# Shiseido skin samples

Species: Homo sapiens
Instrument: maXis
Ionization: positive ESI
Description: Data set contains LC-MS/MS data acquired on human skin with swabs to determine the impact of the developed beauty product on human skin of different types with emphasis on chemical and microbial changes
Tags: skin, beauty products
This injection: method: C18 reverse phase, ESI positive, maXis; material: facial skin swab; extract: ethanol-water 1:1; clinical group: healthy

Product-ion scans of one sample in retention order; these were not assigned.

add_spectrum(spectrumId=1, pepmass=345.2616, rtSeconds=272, peak_mz=np.array([226.2162, 227.2192, 228.2258]), height=np.array([100, 17, 1]))

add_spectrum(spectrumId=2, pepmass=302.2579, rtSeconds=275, peak_mz=np.array([95.0896, 183.1687, 226.2184, 234.2192, 236.2381, 246.2247, 264.2317, 266.2469, 267.2509, 284.2567]), height=np.array([7, 7, 6, 7, 16, 4, 13, 100, 19, 9]))

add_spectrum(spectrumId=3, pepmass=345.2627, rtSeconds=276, peak_mz=np.array([168.0643, 172.0542, 226.2155, 227.2166, 240.2326, 253.1074, 290.8353, 330.8806, 343.2046, 343.2917]), height=np.array([6, 8, 100, 12, 13, 6, 5, 7, 7, 8]))

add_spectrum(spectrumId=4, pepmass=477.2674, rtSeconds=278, peak_mz=np.array([89.0574, 103.0727, 117.0919, 118.0970, 147.1009, 158.0936, 421.2607, 474.2881, 474.8086, 475.3032]), height=np.array([77, 100, 79, 48, 66, 75, 42, 59, 57, 93]))

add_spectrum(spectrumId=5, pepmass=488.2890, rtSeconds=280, peak_mz=np.array([89.0569, 103.0746, 117.0897, 133.0844, 147.1028, 161.1155, 175.0946, 177.1092, 191.1264, 209.1332]), height=np.array([19, 100, 45, 68, 33, 17, 19, 43, 16, 12]))

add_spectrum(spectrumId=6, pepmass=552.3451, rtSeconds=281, peak_mz=np.array([89.0610, 103.0746, 117.0901, 133.0847, 147.1004, 161.1155, 177.1104, 191.1242, 253.1627, 550.3292]), height=np.array([15, 100, 79, 55, 77, 23, 31, 23, 12, 25]))

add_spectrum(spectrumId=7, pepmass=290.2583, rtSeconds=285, peak_mz=np.array([121.1010, 135.1138, 170.1874, 204.9552, 242.2446, 249.1001, 254.2466, 260.9095, 273.2634, 288.2913]), height=np.array([16, 22, 19, 24, 86, 21, 81, 22, 23, 100]))

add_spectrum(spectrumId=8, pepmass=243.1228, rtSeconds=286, peak_mz=np.array([158.9938, 178.9639, 205.1090, 214.1186, 214.2578, 222.0196, 223.1218, 234.1246, 235.2887, 240.0227]), height=np.array([45, 41, 56, 78, 44, 60, 48, 100, 70, 44]))

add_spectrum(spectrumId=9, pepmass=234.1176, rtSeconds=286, peak_mz=np.array([134.9426, 175.9322, 190.9781, 194.9646, 196.1043, 196.9257, 212.9747, 222.0123, 226.1053, 232.1266]), height=np.array([50, 38, 40, 57, 54, 46, 51, 36, 57, 100]))

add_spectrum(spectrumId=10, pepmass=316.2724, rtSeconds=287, peak_mz=np.array([83.0836, 197.1854, 214.2206, 250.2542, 262.2495, 278.2452, 280.2636, 281.2673, 298.2745, 299.2771]), height=np.array([5, 3, 5, 15, 7, 6, 100, 22, 27, 5]))

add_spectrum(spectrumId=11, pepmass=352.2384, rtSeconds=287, peak_mz=np.array([158.9968, 184.0617, 210.0328, 211.1317, 224.1068, 266.8506, 272.8885, 277.1287, 293.1785, 308.9192]), height=np.array([40, 100, 41, 33, 35, 43, 63, 35, 37, 38]))

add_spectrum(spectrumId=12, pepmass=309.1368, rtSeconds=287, peak_mz=np.array([133.0719, 161.0575, 162.0623, 185.0956, 213.0892, 215.1041, 235.0705, 255.0984, 281.1588, 296.0161]), height=np.array([86, 97, 100, 73, 79, 55, 79, 57, 69, 51]))

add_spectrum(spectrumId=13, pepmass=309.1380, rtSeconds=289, peak_mz=np.array([143.1026, 145.1015, 157.0658, 161.0560, 163.0740, 213.1050, 230.1114, 270.9199, 290.8946, 297.1347]), height=np.array([87, 76, 72, 96, 73, 87, 84, 78, 87, 100]))

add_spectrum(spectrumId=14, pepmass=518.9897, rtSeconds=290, peak_mz=np.array([103.0722, 133.0807, 147.1028, 161.1183, 164.1027, 247.7840, 480.5025, 498.4829, 507.4944, 517.3043]), height=np.array([100, 49, 44, 37, 60, 34, 36, 37, 100, 78]))

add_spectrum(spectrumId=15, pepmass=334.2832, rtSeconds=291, peak_mz=np.array([103.0714, 132.1009, 228.1967, 241.0834, 274.9325, 279.8386, 280.2581, 305.9263, 316.2851, 332.2830]), height=np.array([25, 24, 24, 20, 20, 25, 35, 21, 100, 38]))

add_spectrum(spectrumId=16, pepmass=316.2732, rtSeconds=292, peak_mz=np.array([95.0859, 250.2527, 260.2358, 262.2481, 278.2467, 279.2476, 280.2629, 281.2681, 298.2707, 299.2823]), height=np.array([5, 18, 5, 8, 7, 5, 100, 17, 20, 4]))

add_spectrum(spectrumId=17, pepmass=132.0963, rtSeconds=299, peak_mz=np.array([113.9642]), height=np.array([100]))

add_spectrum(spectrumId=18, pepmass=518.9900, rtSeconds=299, peak_mz=np.array([102.0659, 131.1079, 133.0825, 174.0704, 221.1345, 297.1924, 414.0957, 452.2693, 499.0065, 517.3148]), height=np.array([72, 100, 76, 81, 73, 81, 79, 90, 82, 72]))

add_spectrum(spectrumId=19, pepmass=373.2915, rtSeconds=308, peak_mz=np.array([147.0825, 188.0802, 254.2476, 255.2502, 256.2498, 257.2567, 284.1103, 345.1964]), height=np.array([1, 1, 100, 18, 3, 1, 1, 1]))

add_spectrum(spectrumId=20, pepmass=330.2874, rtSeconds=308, peak_mz=np.array([211.2073, 254.2588, 264.2728, 277.2818, 294.2805, 299.0255, 300.2859, 308.1454, 310.1856, 312.2904]), height=np.array([11, 15, 13, 11, 100, 10, 15, 13, 12, 35]))

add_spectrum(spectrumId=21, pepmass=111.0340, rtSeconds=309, peak_mz=np.array([78.9137, 90.4064, 98.5125]), height=np.array([37, 5, 100]))

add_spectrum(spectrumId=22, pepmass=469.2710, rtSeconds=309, peak_mz=np.array([89.0601, 103.0698, 117.0901, 129.0901, 133.0824, 305.1269, 430.8344, 466.2761, 466.7794, 467.2770]), height=np.array([52, 34, 71, 36, 36, 36, 35, 78, 100, 35]))

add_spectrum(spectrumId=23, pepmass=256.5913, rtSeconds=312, peak_mz=np.array([107.0885, 135.0786, 148.0477, 152.0601, 160.0426, 169.0555, 173.0125, 236.0874, 245.0932, 254.0958]), height=np.array([20, 32, 17, 21, 33, 26, 18, 100, 39, 51]))

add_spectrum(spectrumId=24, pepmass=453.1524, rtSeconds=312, peak_mz=np.array([87.0404, 103.0741, 107.0741, 117.0888, 133.0856, 147.0990, 165.0991, 177.1092, 277.9904, 279.1786]), height=np.array([12, 100, 9, 20, 36, 35, 10, 15, 10, 12]))

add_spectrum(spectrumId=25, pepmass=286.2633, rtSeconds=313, peak_mz=np.array([106.0854, 113.0611, 138.1243, 197.1854, 227.1958, 238.2611, 240.2680, 250.2549, 268.2626, 269.2659]), height=np.array([13, 6, 4, 9, 5, 4, 4, 8, 100, 21]))

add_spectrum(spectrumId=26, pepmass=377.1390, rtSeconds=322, peak_mz=np.array([154.9314, 190.9503, 305.1074, 323.1168, 341.1288, 342.1363, 343.1362, 359.1423, 360.1461, 361.1353]), height=np.array([12, 21, 8, 21, 100, 10, 8, 75, 12, 6]))

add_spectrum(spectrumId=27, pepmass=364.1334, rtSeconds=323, peak_mz=np.array([85.0972, 113.1355, 154.9299, 190.9508, 214.9821, 341.1371, 343.1640, 344.8814, 359.1385, 361.1468]), height=np.array([33, 18, 31, 19, 21, 42, 17, 18, 100, 25]))

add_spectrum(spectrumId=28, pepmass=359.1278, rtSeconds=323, peak_mz=np.array([136.9176, 154.9402, 172.9415, 190.9533, 208.9659, 305.1049, 323.1160, 341.1293, 342.1307, 343.1341]), height=np.array([10, 7, 32, 17, 10, 22, 8, 100, 20, 11]))

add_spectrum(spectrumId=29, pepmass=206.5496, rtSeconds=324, peak_mz=np.array([105.0329, 106.0341, 160.9879, 179.0022, 188.0486, 188.9698, 194.9724, 195.0468, 197.0103, 204.0578]), height=np.array([100, 13, 28, 19, 12, 10, 10, 28, 50, 15]))

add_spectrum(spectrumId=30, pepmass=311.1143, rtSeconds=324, peak_mz=np.array([142.9384, 149.0610, 155.0728, 263.2082, 268.2655, 276.9055, 283.0916, 294.1341, 294.2705, 307.1394]), height=np.array([21, 14, 12, 19, 100, 9, 13, 9, 12, 9]))

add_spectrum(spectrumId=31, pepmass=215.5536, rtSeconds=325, peak_mz=np.array([105.0336, 106.0322, 160.9813, 179.0073, 195.0481, 197.0202, 204.0535]), height=np.array([100, 17, 16, 20, 28, 40, 38]))

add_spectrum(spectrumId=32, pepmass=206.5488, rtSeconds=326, peak_mz=np.array([101.0602, 105.0320, 197.0157, 204.0530]), height=np.array([25, 100, 32, 26]))

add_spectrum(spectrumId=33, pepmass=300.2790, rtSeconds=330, peak_mz=np.array([104.0683, 211.2045, 212.2504, 219.9468, 252.2654, 253.2702, 264.2670, 280.1505, 282.2788, 283.2810]), height=np.array([7, 2, 3, 2, 11, 3, 6, 3, 100, 19]))

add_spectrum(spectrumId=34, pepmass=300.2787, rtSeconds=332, peak_mz=np.array([177.2152, 201.1476, 209.0545, 253.2705, 262.2530, 264.2628, 279.1143, 282.2784, 283.2827, 290.8905]), height=np.array([6, 4, 6, 5, 5, 4, 8, 100, 34, 6]))

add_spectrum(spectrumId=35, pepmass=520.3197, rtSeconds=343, peak_mz=np.array([101.0592, 103.0729, 104.1050, 117.0940, 133.0839, 147.1036, 177.1103, 184.0755, 507.4970, 517.3145]), height=np.array([47, 46, 48, 74, 60, 51, 98, 100, 48, 48]))

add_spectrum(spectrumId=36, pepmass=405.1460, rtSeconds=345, peak_mz=np.array([145.0694, 258.9935, 277.0003, 295.0274, 319.1397, 351.1327, 387.1530, 388.1481, 389.1654, 403.2795]), height=np.array([70, 59, 56, 52, 62, 84, 100, 61, 63, 87]))

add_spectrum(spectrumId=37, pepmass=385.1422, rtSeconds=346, peak_mz=np.array([131.1129, 241.1446, 243.1602, 262.1749, 287.1883, 305.1950, 349.1347, 367.1499, 368.1476, 382.6843]), height=np.array([7, 9, 28, 8, 22, 13, 8, 100, 18, 7]))

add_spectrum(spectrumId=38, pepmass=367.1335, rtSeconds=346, peak_mz=np.array([225.1515, 243.1629, 259.1595, 261.1755, 277.1732, 287.1876, 305.1958, 323.2123, 346.8641, 365.2317]), height=np.array([22, 21, 20, 30, 24, 100, 48, 24, 17, 18]))

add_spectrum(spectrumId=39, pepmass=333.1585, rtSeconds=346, peak_mz=np.array([91.0517, 95.0456, 253.2124, 254.2150, 255.0865, 255.2234, 301.8960, 313.1924, 325.7194, 331.1880]), height=np.array([5, 8, 100, 24, 5, 7, 7, 5, 9, 22]))

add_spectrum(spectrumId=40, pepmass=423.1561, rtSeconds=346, peak_mz=np.array([109.0623, 118.0469, 258.1232, 351.1821, 369.1386, 387.1503, 405.1624, 405.2512, 407.1558, 420.9124]), height=np.array([11, 13, 11, 15, 23, 12, 100, 13, 17, 19]))

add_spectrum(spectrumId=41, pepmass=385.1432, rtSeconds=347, peak_mz=np.array([259.1620, 261.1727, 269.1753, 287.1888, 296.2922, 305.2041, 306.2023, 350.1384, 367.1476, 368.1476]), height=np.array([18, 17, 26, 43, 16, 26, 18, 12, 100, 15]))

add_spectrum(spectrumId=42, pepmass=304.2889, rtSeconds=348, peak_mz=np.array([91.0523, 92.0687, 137.0991, 190.0883, 195.0964, 212.2410, 261.1018, 267.1657, 286.2379, 288.1900]), height=np.array([100, 62, 49, 51, 49, 93, 42, 40, 47, 36]))

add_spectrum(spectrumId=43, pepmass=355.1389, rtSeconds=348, peak_mz=np.array([91.0545, 117.0887, 142.9363, 201.1613, 233.0534, 269.8953, 283.0813, 319.1804, 321.1640, 338.8719]), height=np.array([100, 53, 87, 63, 46, 53, 47, 55, 47, 65]))

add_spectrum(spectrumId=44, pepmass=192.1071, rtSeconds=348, peak_mz=np.array([109.0978, 143.8259, 163.8747, 165.0712, 167.9605, 174.9748, 183.1768]), height=np.array([73, 15, 15, 81, 99, 100, 56]))

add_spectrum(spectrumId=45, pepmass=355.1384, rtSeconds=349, peak_mz=np.array([125.0241, 239.0598, 282.2729, 286.9826, 288.8356, 288.9356, 297.1928, 331.2834, 339.2277, 353.2338]), height=np.array([95, 92, 53, 63, 71, 54, 100, 61, 55, 69]))

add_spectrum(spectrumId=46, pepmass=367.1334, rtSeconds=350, peak_mz=np.array([158.0706, 249.1324, 261.1700, 262.1790, 269.1765, 271.1843, 287.1873, 338.1702, 349.1363, 365.2208]), height=np.array([38, 36, 100, 56, 64, 33, 95, 33, 52, 33]))

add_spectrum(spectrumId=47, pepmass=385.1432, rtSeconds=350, peak_mz=np.array([201.0440, 237.1655, 269.1876, 287.1942, 288.1937, 296.2888, 305.1968, 311.1896, 349.1318, 367.1443]), height=np.array([12, 12, 13, 14, 15, 17, 19, 14, 26, 100]))

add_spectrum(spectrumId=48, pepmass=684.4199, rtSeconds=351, peak_mz=np.array([101.0591, 103.0762, 117.0903, 131.1120, 133.0864, 161.1146, 191.1290, 205.1442, 447.2539, 475.2903]), height=np.array([40, 100, 59, 41, 62, 65, 42, 35, 47, 38]))

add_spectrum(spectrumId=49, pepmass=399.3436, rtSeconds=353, peak_mz=np.array([296.2938, 297.2969, 298.3003, 359.2538, 385.0335]), height=np.array([100, 19, 2, 1, 1]))

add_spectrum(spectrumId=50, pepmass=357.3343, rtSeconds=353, peak_mz=np.array([107.0863, 205.9145, 239.1050, 242.2435, 262.9204, 296.2932, 297.2971, 309.2065, 328.1489, 339.2078]), height=np.array([3, 4, 5, 3, 6, 100, 14, 4, 3, 3]))

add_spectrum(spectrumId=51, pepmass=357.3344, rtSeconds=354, peak_mz=np.array([107.0698, 163.0719, 187.0528, 239.2339, 251.0999, 261.0959, 296.2928, 297.2965, 298.2973, 308.9138]), height=np.array([5, 2, 2, 2, 2, 2, 100, 24, 2, 2]))

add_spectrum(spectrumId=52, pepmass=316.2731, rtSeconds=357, peak_mz=np.array([88.0727, 106.0859, 107.0885, 226.8641, 249.2239, 250.1184, 255.2326, 256.2353, 256.2576, 274.0817]), height=np.array([21, 100, 15, 6, 4, 8, 25, 5, 6, 6]))

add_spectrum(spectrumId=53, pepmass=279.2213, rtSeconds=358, peak_mz=np.array([81.0707, 152.1882, 181.0136, 216.2358]), height=np.array([92, 100, 90, 21]))

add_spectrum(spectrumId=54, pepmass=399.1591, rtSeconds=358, peak_mz=np.array([243.1597, 261.1714, 279.1802, 283.1976, 296.2928, 301.2027, 319.2129, 363.1538, 381.1589, 382.1647]), height=np.array([11, 18, 14, 13, 14, 43, 16, 12, 100, 21]))

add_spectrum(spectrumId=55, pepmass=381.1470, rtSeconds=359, peak_mz=np.array([190.9558, 241.1464, 243.1716, 259.1581, 261.1713, 277.1636, 279.1818, 301.2048, 319.2185, 363.1512]), height=np.array([23, 19, 19, 20, 33, 19, 29, 100, 55, 28]))

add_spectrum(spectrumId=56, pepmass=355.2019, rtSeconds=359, peak_mz=np.array([89.0672, 107.0694, 127.1525, 187.0271, 240.8834, 275.2607, 293.1941, 295.2187, 296.2958, 297.2938]), height=np.array([30, 99, 24, 57, 19, 35, 20, 38, 100, 41]))

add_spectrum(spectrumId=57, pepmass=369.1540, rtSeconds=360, peak_mz=np.array([109.0627, 142.9363, 144.9352, 155.0816, 199.0260, 209.0853, 211.1480, 263.0781, 295.7061, 331.2153]), height=np.array([45, 100, 48, 35, 42, 45, 41, 36, 35, 36]))

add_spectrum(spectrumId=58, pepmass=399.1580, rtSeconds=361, peak_mz=np.array([241.1450, 243.1629, 296.2924, 301.2021, 319.2112, 363.1543, 381.1621, 382.1641, 383.1801, 397.2882]), height=np.array([18, 28, 13, 42, 23, 20, 100, 31, 14, 47]))

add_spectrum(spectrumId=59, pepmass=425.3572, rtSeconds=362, peak_mz=np.array([135.1157, 149.1136, 168.1440, 232.9774, 285.1017, 322.3088, 323.3087, 369.1696, 401.1700, 423.2758]), height=np.array([5, 4, 5, 4, 4, 100, 10, 6, 4, 5]))

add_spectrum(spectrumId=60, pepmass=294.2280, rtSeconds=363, peak_mz=np.array([95.0841, 123.0885, 161.1155, 171.1001, 179.1411, 192.0970, 244.0981, 257.1678, 277.2126, 281.0872]), height=np.array([56, 57, 56, 57, 100, 46, 45, 52, 91, 52]))

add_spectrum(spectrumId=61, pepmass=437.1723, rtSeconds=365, peak_mz=np.array([243.1626, 261.1732, 279.1782, 287.1921, 331.2174, 341.2646, 375.2432, 401.1632, 419.1800, 421.2307]), height=np.array([53, 19, 16, 17, 49, 18, 76, 28, 100, 14]))

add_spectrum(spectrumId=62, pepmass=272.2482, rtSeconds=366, peak_mz=np.array([109.1026, 136.1183, 218.1970, 222.9452, 246.1347, 254.2481, 255.2339, 258.0629, 260.9095, 270.3199]), height=np.array([50, 33, 40, 31, 38, 30, 75, 30, 48, 100]))

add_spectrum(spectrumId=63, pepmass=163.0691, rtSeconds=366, peak_mz=np.array([105.0324, 106.0361, 120.9798, 138.9912, 143.9950, 163.0721]), height=np.array([32, 5, 5, 4, 6, 100]))

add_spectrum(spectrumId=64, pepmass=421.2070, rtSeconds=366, peak_mz=np.array([99.0847, 105.0250, 251.1325, 279.1639, 341.2651, 342.2668, 343.2713, 383.1439, 385.7042, 419.1819]), height=np.array([2, 2, 2, 2, 100, 21, 3, 2, 2, 15]))

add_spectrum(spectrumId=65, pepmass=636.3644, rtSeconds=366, peak_mz=np.array([161.1123, 199.0939, 265.2499, 339.1588, 357.1284, 365.1349, 366.1377, 443.2015, 452.0461, 487.2768]), height=np.array([15, 15, 16, 32, 15, 100, 59, 17, 16, 18]))

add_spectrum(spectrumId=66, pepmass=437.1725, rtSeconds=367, peak_mz=np.array([243.1647, 261.1745, 365.1446, 371.1608, 375.2465, 383.1535, 401.1698, 419.1790, 421.1941, 435.2676]), height=np.array([32, 39, 41, 27, 37, 42, 37, 100, 24, 33]))

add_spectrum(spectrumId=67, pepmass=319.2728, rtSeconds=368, peak_mz=np.array([133.0854, 151.0925, 179.0956, 203.1363, 205.0912, 232.9370, 242.9073, 256.9208, 317.2064, 317.7243]), height=np.array([15, 6, 9, 6, 4, 10, 8, 10, 100, 4]))

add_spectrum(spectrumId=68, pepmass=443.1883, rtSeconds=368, peak_mz=np.array([133.0847, 177.1106, 195.1221, 220.9700, 333.0981, 363.3103, 363.3991, 364.3185, 423.1759, 437.1873]), height=np.array([3, 7, 14, 4, 3, 100, 2, 18, 3, 2]))

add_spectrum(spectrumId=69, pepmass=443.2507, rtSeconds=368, peak_mz=np.array([133.0862, 151.0988, 177.1087, 195.1214, 202.9598, 220.9729, 333.0966, 363.3108, 364.3123, 419.1785]), height=np.array([7, 4, 3, 16, 6, 9, 12, 100, 11, 4]))

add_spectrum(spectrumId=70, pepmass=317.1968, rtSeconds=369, peak_mz=np.array([176.8963, 185.9062, 245.2288, 255.2033, 272.2412, 274.9017, 312.9205, 315.1732]), height=np.array([75, 75, 100, 27, 38, 41, 37, 43]))

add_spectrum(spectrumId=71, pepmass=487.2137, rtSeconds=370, peak_mz=np.array([89.0480, 147.1037, 220.9727, 221.1389, 239.1521, 407.2943, 407.3351, 408.3356, 445.2189, 485.1996]), height=np.array([12, 13, 15, 12, 11, 12, 100, 19, 16, 16]))

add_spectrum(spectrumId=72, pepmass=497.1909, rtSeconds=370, peak_mz=np.array([210.9581, 254.9452, 257.1026, 272.9631, 275.1164, 293.1271, 303.1040, 323.0787, 341.0915, 403.0975]), height=np.array([39, 40, 23, 24, 100, 82, 33, 24, 29, 36]))

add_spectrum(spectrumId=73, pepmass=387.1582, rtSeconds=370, peak_mz=np.array([129.1004, 154.9318, 172.9406, 190.9474, 309.9064, 351.1430, 352.1535, 369.1627, 371.1672, 373.9857]), height=np.array([10, 21, 21, 19, 11, 20, 20, 100, 15, 10]))

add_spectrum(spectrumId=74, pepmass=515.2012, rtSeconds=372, peak_mz=np.array([147.1013, 272.9619, 275.1197, 293.1251, 323.0819, 385.0807, 479.1929, 497.2078, 498.2082, 499.2041]), height=np.array([12, 13, 26, 38, 20, 18, 12, 100, 31, 27]))

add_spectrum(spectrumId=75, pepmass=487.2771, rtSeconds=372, peak_mz=np.array([131.0876, 133.0832, 177.1086, 191.1313, 220.9745, 316.1343, 407.3380, 408.3361, 441.0511, 445.2091]), height=np.array([11, 15, 18, 14, 17, 13, 100, 34, 16, 11]))

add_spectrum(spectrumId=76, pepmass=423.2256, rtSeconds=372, peak_mz=np.array([99.0064, 100.0276, 109.0992, 113.1310, 180.9788, 182.9809, 198.9904, 199.9899, 200.9874, 217.0028]), height=np.array([10, 3, 2, 22, 23, 2, 100, 3, 5, 7]))

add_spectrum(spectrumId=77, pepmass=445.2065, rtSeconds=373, peak_mz=np.array([103.0749, 202.9613, 203.9661, 220.9719, 315.0836, 333.0974, 334.1005, 335.0859, 351.1061, 363.3080]), height=np.array([4, 45, 8, 100, 11, 98, 15, 7, 5, 4]))

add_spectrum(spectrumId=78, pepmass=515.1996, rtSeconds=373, peak_mz=np.array([210.9568, 272.9601, 275.1161, 290.9688, 293.1271, 309.2776, 385.0821, 497.2100, 498.2118, 499.2032]), height=np.array([12, 13, 19, 13, 24, 10, 8, 100, 23, 11]))

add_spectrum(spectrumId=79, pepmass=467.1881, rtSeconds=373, peak_mz=np.array([117.0873, 198.9631, 242.9554, 248.0984, 311.0897, 311.8702, 355.0776, 357.0789, 386.2970, 458.0447]), height=np.array([24, 88, 84, 27, 69, 36, 100, 23, 25, 23]))

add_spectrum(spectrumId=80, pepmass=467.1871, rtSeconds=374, peak_mz=np.array([209.1504, 224.9323, 242.9546, 309.2749, 311.0939, 313.0925, 355.0805, 356.0824, 370.8876, 465.2101]), height=np.array([20, 18, 62, 15, 68, 16, 100, 22, 15, 17]))

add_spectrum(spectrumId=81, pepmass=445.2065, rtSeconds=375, peak_mz=np.array([202.9608, 220.9725, 268.0632, 315.0844, 323.8499, 333.0968, 335.0933, 365.7141, 393.2278, 443.3079]), height=np.array([79, 100, 11, 21, 12, 53, 12, 13, 13, 22]))

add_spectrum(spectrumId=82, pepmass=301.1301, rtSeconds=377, peak_mz=np.array([254.2525, 254.8713, 277.2381, 280.1537, 285.2366, 289.1533, 289.8999, 291.3444]), height=np.array([58, 48, 18, 81, 100, 74, 62, 40]))

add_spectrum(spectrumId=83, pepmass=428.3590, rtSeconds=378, peak_mz=np.array([152.0618, 267.3221, 283.1793, 285.1283, 309.2770, 324.3279, 337.0602, 400.1697, 400.3377, 426.3445]), height=np.array([30, 23, 27, 28, 100, 66, 24, 22, 26, 56]))

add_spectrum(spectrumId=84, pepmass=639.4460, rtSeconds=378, peak_mz=np.array([99.0794, 133.0799, 157.1174, 177.1161, 215.1651, 561.3997, 595.3593, 618.9039, 636.4026, 637.3841]), height=np.array([59, 56, 100, 48, 73, 48, 51, 49, 79, 70]))

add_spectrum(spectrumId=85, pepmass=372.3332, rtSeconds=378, peak_mz=np.array([180.9928, 257.0472, 264.2426, 268.2601, 283.2643, 284.2641, 285.2660, 353.2089, 370.1858, 370.2985]), height=np.array([4, 4, 4, 4, 100, 13, 6, 7, 5, 5]))

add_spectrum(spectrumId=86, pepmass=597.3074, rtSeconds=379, peak_mz=np.array([183.0534, 221.1394, 223.0643, 496.3986, 497.4090, 517.3710, 518.3708, 519.3787, 531.3585, 595.3568]), height=np.array([3, 3, 4, 4, 4, 100, 30, 5, 3, 10]))

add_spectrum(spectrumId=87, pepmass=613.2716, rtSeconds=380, peak_mz=np.array([133.0907, 189.0423, 331.2130, 357.2357, 381.8059, 419.2699, 445.2911, 489.3106, 533.3346, 534.3373]), height=np.array([31, 34, 27, 25, 27, 29, 28, 48, 100, 89]))

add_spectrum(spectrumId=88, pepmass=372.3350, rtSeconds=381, peak_mz=np.array([137.1273, 158.9720, 163.1465, 195.0892, 263.0760, 280.9301, 283.2610, 284.2668, 330.3866, 339.8842]), height=np.array([6, 9, 9, 8, 7, 7, 100, 7, 8, 8]))

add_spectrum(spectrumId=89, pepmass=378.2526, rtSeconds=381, peak_mz=np.array([140.0371, 141.0417, 142.0333, 296.2983, 311.2258, 331.2299, 333.2041, 358.1733, 367.1911, 376.1886]), height=np.array([100, 9, 27, 7, 5, 5, 5, 6, 5, 8]))

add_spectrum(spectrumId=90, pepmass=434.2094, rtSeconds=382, peak_mz=np.array([225.0648, 239.1469, 311.3011, 332.1918, 367.8694, 368.8800, 416.2134, 417.2121, 431.5306, 431.7032]), height=np.array([20, 16, 22, 16, 21, 17, 100, 50, 16, 25]))

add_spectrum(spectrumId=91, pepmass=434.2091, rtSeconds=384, peak_mz=np.array([111.1199, 212.1525, 227.0552, 293.1427, 337.2129, 359.8540, 414.1762, 416.2069, 431.6954, 432.1952]), height=np.array([20, 20, 28, 100, 21, 22, 19, 23, 24, 23]))

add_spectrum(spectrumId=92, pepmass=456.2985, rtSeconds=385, peak_mz=np.array([81.0664, 99.0800, 175.1383, 177.1117, 233.1711, 283.1713, 331.2088, 389.2505, 439.3553, 447.2922]), height=np.array([44, 47, 42, 69, 100, 43, 68, 50, 46, 84]))

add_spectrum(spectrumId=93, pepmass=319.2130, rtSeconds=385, peak_mz=np.array([161.1339, 187.9073, 202.0999, 219.1121, 273.1523, 283.2609, 284.2639, 285.2377, 285.2780, 317.2174]), height=np.array([91, 83, 65, 76, 85, 83, 89, 73, 94, 100]))

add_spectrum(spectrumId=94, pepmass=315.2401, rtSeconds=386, peak_mz=np.array([177.1119, 193.1949, 199.0247, 205.1978, 223.2038, 224.2082, 228.1239, 259.1686, 297.2427, 298.9160]), height=np.array([11, 11, 12, 35, 100, 18, 16, 11, 19, 11]))

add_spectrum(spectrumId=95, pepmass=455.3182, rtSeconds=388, peak_mz=np.array([157.1233, 258.1645, 284.1622, 375.2173, 421.1884, 421.2550, 439.2063, 440.2125, 447.2923, 453.2898]), height=np.array([21, 25, 22, 28, 20, 22, 100, 21, 29, 41]))

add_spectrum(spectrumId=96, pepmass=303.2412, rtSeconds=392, peak_mz=np.array([85.1002, 95.0855, 109.0993, 123.1136, 151.1463, 211.2048, 212.2097, 229.2159, 285.2413, 286.2455]), height=np.array([14, 26, 14, 8, 5, 78, 23, 8, 100, 13]))

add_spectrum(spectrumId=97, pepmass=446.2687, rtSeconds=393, peak_mz=np.array([85.0985, 295.1007, 419.2157, 429.3181, 439.1607, 443.3004, 443.3371, 443.7735, 444.2780, 444.3367]), height=np.array([34, 35, 34, 53, 37, 42, 44, 100, 34, 92]))

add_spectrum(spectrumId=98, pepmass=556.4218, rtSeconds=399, peak_mz=np.array([99.0797, 133.0870, 177.1105, 257.2465, 345.3056, 371.2238, 495.3958, 539.4133, 540.4135, 541.4225]), height=np.array([7, 33, 15, 8, 7, 14, 13, 100, 47, 7]))

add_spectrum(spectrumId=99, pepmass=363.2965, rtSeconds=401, peak_mz=np.array([89.0587, 107.0718, 133.0847, 169.1923, 177.1134, 195.1226, 196.1277, 213.2189, 257.2452, 319.2844]), height=np.array([48, 8, 63, 11, 22, 100, 8, 7, 14, 8]))

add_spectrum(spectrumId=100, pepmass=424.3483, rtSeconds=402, peak_mz=np.array([107.0847, 133.0845, 163.9799, 180.9910, 263.0530, 275.2510, 277.2172, 398.0141, 407.3326, 408.3188]), height=np.array([14, 15, 11, 35, 13, 11, 13, 14, 100, 13]))

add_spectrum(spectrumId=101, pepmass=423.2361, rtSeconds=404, peak_mz=np.array([85.0622, 89.0581, 180.9897, 195.0642, 198.9989, 237.0511, 293.1122, 349.1723, 367.1870, 423.2406]), height=np.array([8, 8, 100, 8, 32, 20, 13, 13, 19, 16]))

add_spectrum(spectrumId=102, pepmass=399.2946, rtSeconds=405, peak_mz=np.array([99.0470, 127.1500, 135.0021, 161.0248, 172.1077, 229.1021, 281.1769, 317.1962, 327.1752, 393.2159]), height=np.array([58, 49, 58, 58, 47, 44, 54, 100, 50, 52]))

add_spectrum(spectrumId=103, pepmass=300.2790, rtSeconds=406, peak_mz=np.array([81.0737, 95.0838, 109.1043, 123.1166, 211.1694, 239.2397, 245.2261, 282.2768, 283.2604, 291.1323]), height=np.array([30, 45, 28, 28, 26, 71, 30, 85, 100, 28]))

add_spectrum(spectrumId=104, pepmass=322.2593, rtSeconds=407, peak_mz=np.array([149.0939, 155.1399, 224.1384, 242.9469, 259.0765, 266.9489, 300.9937, 301.0714, 305.2461, 319.8103]), height=np.array([82, 60, 15, 98, 57, 47, 50, 79, 100, 52]))

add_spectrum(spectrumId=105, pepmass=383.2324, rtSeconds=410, peak_mz=np.array([107.0679, 107.1007, 108.0732, 143.0032, 187.0257, 205.0400, 303.2822, 304.2966, 381.2301, 381.2542]), height=np.array([100, 8, 7, 5, 18, 7, 15, 6, 5, 5]))

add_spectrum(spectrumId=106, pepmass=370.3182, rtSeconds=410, peak_mz=np.array([106.0836, 172.9395, 229.0674, 231.0838, 251.8469, 279.1164, 309.2744, 322.8785, 324.3210, 358.7715]), height=np.array([100, 16, 17, 24, 19, 19, 31, 19, 82, 26]))

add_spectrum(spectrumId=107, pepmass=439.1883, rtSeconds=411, peak_mz=np.array([253.1780, 269.1747, 271.1905, 289.2024, 359.2503, 360.2570, 377.2537, 421.1930, 423.1883, 437.3048]), height=np.array([24, 30, 34, 55, 30, 38, 40, 100, 24, 22]))

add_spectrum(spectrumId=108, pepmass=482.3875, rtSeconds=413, peak_mz=np.array([89.0576, 133.0855, 177.1122, 239.1512, 283.1747, 283.2231, 284.1804, 285.1826, 465.3756, 466.3752]), height=np.array([6, 16, 6, 3, 100, 2, 9, 3, 11, 4]))

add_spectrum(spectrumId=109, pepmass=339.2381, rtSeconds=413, peak_mz=np.array([228.9271, 277.2126, 296.2264, 304.6947, 316.8890, 320.2239, 323.2363, 337.1065, 337.1319, 337.2730]), height=np.array([53, 38, 34, 49, 31, 18, 49, 61, 31, 100]))

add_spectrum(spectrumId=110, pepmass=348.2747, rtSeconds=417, peak_mz=np.array([89.0566, 109.0980, 151.0966, 152.1011, 153.1596, 203.1506, 219.0512, 285.2881, 330.2838, 331.2969]), height=np.array([37, 34, 100, 25, 24, 22, 28, 28, 27, 28]))

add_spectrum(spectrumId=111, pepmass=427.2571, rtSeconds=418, peak_mz=np.array([89.0574, 97.1049, 134.0834, 151.0967, 152.1001, 247.2374, 277.1276, 347.3167, 348.2357, 348.3201]), height=np.array([11, 4, 4, 40, 8, 4, 5, 100, 5, 22]))

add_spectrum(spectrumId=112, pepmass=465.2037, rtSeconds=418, peak_mz=np.array([251.1644, 253.1884, 269.1836, 271.1898, 369.2960, 383.3122, 384.3160, 403.2751, 449.2728, 463.3019]), height=np.array([29, 61, 41, 37, 46, 100, 36, 52, 29, 32]))

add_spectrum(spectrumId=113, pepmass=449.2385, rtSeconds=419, peak_mz=np.array([133.0876, 137.1409, 143.0852, 319.2552, 336.1908, 337.3640, 369.2963, 370.3019, 431.3265, 447.2990]), height=np.array([3, 3, 2, 2, 3, 2, 100, 17, 2, 4]))

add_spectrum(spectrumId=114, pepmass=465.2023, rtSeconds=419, peak_mz=np.array([253.1824, 271.1996, 283.1791, 289.1978, 359.2476, 369.2930, 370.3001, 383.3119, 403.2772, 463.3047]), height=np.array([40, 37, 36, 47, 42, 81, 29, 100, 33, 28]))

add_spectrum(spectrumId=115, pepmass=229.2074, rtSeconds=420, peak_mz=np.array([97.0640, 116.9500, 140.0212, 140.1108, 167.1379, 194.9073]), height=np.array([95, 50, 59, 94, 100, 60]))

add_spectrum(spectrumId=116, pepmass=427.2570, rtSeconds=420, peak_mz=np.array([89.0586, 129.1075, 151.0982, 224.1466, 265.2550, 278.1898, 344.2147, 347.3142, 347.3553, 348.3267]), height=np.array([14, 6, 45, 6, 7, 7, 7, 100, 9, 6]))

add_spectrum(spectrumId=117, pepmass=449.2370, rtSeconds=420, peak_mz=np.array([151.1465, 255.2358, 361.2317, 369.2960, 370.2965, 371.3024, 428.2267, 446.7859, 447.2725, 447.3025]), height=np.array([5, 17, 4, 100, 30, 8, 5, 5, 6, 10]))

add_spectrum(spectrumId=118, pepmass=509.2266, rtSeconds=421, peak_mz=np.array([251.1671, 269.1778, 271.1891, 287.1939, 359.2462, 403.2738, 429.2882, 430.2930, 447.2948, 507.4957]), height=np.array([46, 77, 78, 56, 68, 100, 54, 54, 73, 63]))
